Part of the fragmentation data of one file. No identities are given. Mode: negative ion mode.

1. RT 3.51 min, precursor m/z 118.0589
strong (>30%): 116.0716

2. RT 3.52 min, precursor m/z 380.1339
strong (>30%): 333.0592
medium (5-30%): 152.9958 241.0118

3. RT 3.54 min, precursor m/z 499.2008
strong (>30%): 141.0168
weak (<5%): 156.9907 223.0198

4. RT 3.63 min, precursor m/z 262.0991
strong (>30%): 247.0805
medium (5-30%): 165.0921 167.0350 202.0744 247.0283
weak (<5%): 165.0418 167.0714 246.9918

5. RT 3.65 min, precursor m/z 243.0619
strong (>30%): 225.0599 225.0692
medium (5-30%): 96.9600

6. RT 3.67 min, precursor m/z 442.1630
strong (>30%): 367.1054
medium (5-30%): 113.0243 247.0626 277.0733 307.0839
weak (<5%): 145.0312 157.0312 169.0312 187.0417 205.0522

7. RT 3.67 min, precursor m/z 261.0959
strong (>30%): 164.0387
medium (5-30%): 100.0404

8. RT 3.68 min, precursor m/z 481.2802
strong (>30%): 145.0618 313.1126
medium (5-30%): 227.0647

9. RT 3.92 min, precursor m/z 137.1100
strong (>30%): 115.0035 133.0142
medium (5-30%): 89.0243
weak (<5%): 116.0068

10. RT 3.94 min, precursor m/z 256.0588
strong (>30%): 108.0424
medium (5-30%): 239.0740
weak (<5%): 77.0285

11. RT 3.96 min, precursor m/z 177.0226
strong (>30%): 88.0403
medium (5-30%): 171.0199

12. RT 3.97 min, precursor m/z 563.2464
strong (>30%): 401.3061 419.3167 463.3425
medium (5-30%): 241.1808 419.3527 445.3320 463.3762
weak (<5%): 319.2644 401.3424 419.3878

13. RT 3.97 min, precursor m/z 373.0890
strong (>30%): 96.9695 294.8803
medium (5-30%): 78.9590 234.9134 276.8695

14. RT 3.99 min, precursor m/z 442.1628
strong (>30%): 196.0250 366.9861
medium (5-30%): 88.9880 140.0176 151.9844 152.0353 170.0458 202.0178 214.0356 216.0190 243.0298 285.9647 341.0069
weak (<5%): 120.0124 126.0560 168.0302 184.0074 248.0231 312.9751 320.9807 349.0169 367.0251

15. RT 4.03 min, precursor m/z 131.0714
strong (>30%): 129.0556
weak (<5%): 82.4170 82.5397 101.0605 106.4647 118.6279

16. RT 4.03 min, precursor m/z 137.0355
strong (>30%): 82.5422 85.0221 97.2248 97.6143 126.2291

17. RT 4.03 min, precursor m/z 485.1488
strong (>30%): 154.0621 176.0440 258.0468
medium (5-30%): 236.0651

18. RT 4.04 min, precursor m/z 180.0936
strong (>30%): 154.9474
medium (5-30%): 172.9579
weak (<5%): 112.9992 155.9469

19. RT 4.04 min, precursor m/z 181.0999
strong (>30%): 154.9473
medium (5-30%): 131.0825 172.9577
weak (<5%): 76.9700 155.9468

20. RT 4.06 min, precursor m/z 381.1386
strong (>30%): 165.0404 167.0210 314.8731
medium (5-30%): 332.8838
weak (<5%): 232.9242 234.9208 332.8474

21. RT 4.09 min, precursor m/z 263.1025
strong (>30%): 212.9625 230.9729
medium (5-30%): 78.9590
weak (<5%): 152.9957 204.8578 248.9834 249.0982

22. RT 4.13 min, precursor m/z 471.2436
strong (>30%): 141.0169 142.0202 143.0210 144.0244
weak (<5%): 226.0275

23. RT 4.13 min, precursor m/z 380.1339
strong (>30%): 165.0404 167.0210 314.8731
medium (5-30%): 332.8838
weak (<5%): 232.9242 234.9208 332.8474

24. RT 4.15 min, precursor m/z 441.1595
strong (>30%): 366.1090
medium (5-30%): 113.0243 246.0664 276.0770 306.0876
weak (<5%): 156.0349 168.0349 186.0454 204.0559

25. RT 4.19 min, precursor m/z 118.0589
strong (>30%): 116.0716
medium (5-30%): 99.9257
weak (<5%): 99.0087 116.0352

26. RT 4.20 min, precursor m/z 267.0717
strong (>30%): 123.0613
weak (<5%): 75.0127 77.0284 88.0403

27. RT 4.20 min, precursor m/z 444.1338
strong (>30%): 167.0825 173.9863 211.0723 255.0621 275.0338 333.0396
medium (5-30%): 157.0981 201.0880 261.0182 261.0544 273.0725 289.0496 368.9843
weak (<5%): 140.0352 148.0070 183.0774 191.9969 245.0233 245.0596 271.0389 351.0504

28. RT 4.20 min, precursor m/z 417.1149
strong (>30%): 178.0509
medium (5-30%): 134.0611

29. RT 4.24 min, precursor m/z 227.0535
strong (>30%): 211.0975
medium (5-30%): 81.0345 86.0373 109.0657 124.0529 149.0971 153.0556 167.1077
weak (<5%): 85.0294 85.0658

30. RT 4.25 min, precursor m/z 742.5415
strong (>30%): 108.0423 190.0455
medium (5-30%): 141.0169
weak (<5%): 272.0485
